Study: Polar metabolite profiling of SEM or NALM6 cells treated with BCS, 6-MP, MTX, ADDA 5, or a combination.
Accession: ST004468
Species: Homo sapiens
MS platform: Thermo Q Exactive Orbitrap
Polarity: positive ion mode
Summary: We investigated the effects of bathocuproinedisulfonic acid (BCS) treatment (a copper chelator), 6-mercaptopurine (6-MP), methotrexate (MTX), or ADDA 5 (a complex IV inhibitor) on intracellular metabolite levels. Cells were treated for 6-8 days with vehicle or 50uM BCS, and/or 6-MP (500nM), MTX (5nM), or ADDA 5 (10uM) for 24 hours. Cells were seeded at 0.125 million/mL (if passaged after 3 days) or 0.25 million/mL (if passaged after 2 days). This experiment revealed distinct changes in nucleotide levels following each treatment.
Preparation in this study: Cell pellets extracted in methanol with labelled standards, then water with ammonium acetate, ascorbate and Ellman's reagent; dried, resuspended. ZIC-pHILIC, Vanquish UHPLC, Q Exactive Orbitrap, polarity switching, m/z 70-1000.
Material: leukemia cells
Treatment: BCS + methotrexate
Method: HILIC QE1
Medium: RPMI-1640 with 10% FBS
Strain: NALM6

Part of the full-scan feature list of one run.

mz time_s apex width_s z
403.118 400 1.6e5 53 -
758.568 400 1.6e5 30 -
330.081 400 1.6e5 59 -
136.112 400 1.5e5 77 -
151.050 400 1.4e5 32 -
330.336 400 1.3e5 18 -
285.071 400 1.3e5 38 -
245.113 400 1.1e5 30 -
190.071 402 7.8e5 34 -
168.076 402 4.8e5 22 -
146.044 402 4.7e5 66 -
303.049 402 3.1e5 16 -
305.134 402 2.3e5 18 -
322.105 402 2.0e5 8 -
102.091 402 1.3e5 26 -
288.118 402 1.0e5 18 -
89.034 403 7.1e5 18 -
191.066 403 6.6e5 51 -
290.086 403 5.8e5 24 -
171.040 403 2.5e5 55 -
308.097 403 2.3e5 79 -
445.177 403 2.0e5 80 -
160.097 403 1.9e5 53 -
362.156 403 1.9e5 64 -
326.107 403 1.7e5 38 -
226.070 403 1.6e5 72 -
406.133 403 1.3e5 37 -
195.061 403 1.3e5 37 -
220.100 403 1.2e5 13 -
343.113 403 1.2e5 40 -
236.149 403 1.2e5 6 -
150.026 403 1.2e5 26 -
171.112 405 8.0e5 83 -
220.081 405 7.7e5 80 -
124.080 405 5.5e5 14 -
315.081 405 3.3e5 35 -
295.113 405 2.8e5 26 -
180.086 405 2.3e5 32 -
240.050 405 2.0e5 40 -
537.191 405 1.7e5 103 -
312.126 405 1.6e5 80 -
235.092 407 6.1e5 35 -
298.093 407 3.9e5 18 -
320.097 407 3.9e5 43 -
143.045 407 3.7e5 19 -
297.134 407 3.6e5 82 -
158.044 407 3.6e5 56 -
273.071 407 3.4e5 32 -
146.081 407 2.8e5 22 -
353.043 407 2.8e5 18 -
209.003 407 2.6e5 27 -
212.055 407 2.6e5 75 -
181.060 407 2.5e5 32 -
342.048 407 2.2e5 10 -
292.066 407 2.1e5 50 -
378.102 407 2.1e5 43 -
322.113 407 2.1e5 56 -
380.118 407 2.0e5 53 -
359.039 407 1.9e5 21 -
276.090 407 1.9e5 35 -
177.087 407 1.9e5 19 -
300.070 407 1.6e5 63 -
463.119 407 1.6e5 14 -
389.118 407 1.5e5 10 -
301.048 407 1.4e5 8 -
150.055 407 1.4e5 26 -
381.053 407 1.3e5 11 -
332.061 407 1.2e5 26 -
430.092 407 1.1e5 16 -
359.071 408 7.3e5 18 -
326.088 408 5.1e5 21 -
407.021 408 4.4e5 27 -
377.118 408 3.9e5 26 -
331.044 408 3.2e5 21 -
118.050 408 2.2e5 42 -
324.092 408 1.6e5 47 -
325.092 408 1.5e5 18 -
291.082 408 1.5e5 43 -
387.103 408 1.4e5 58 -
410.082 408 1.3e5 16 -
271.092 410 5.1e5 30 -
264.071 410 4.2e5 56 -
354.083 410 3.6e5 24 -
261.071 410 3.5e5 22 -
124.077 410 2.4e5 8 -
292.113 410 2.0e5 34 -
370.043 410 1.7e5 11 -
237.108 410 1.6e5 22 -
270.115 410 1.2e5 21 -
147.080 410 1.0e5 14 -
563.110 410 1.0e5 8 -
111.066 411 5.5e5 22 -
72.068 411 5.0e5 19 -
104.070 411 4.7e5 67 -
124.049 411 3.5e5 24 -
163.097 411 3.1e5 10 -
301.102 411 2.0e5 98 -
112.087 411 1.2e5 18 -
381.171 411 1.1e5 14 -
247.140 413 1.3e5 19 -
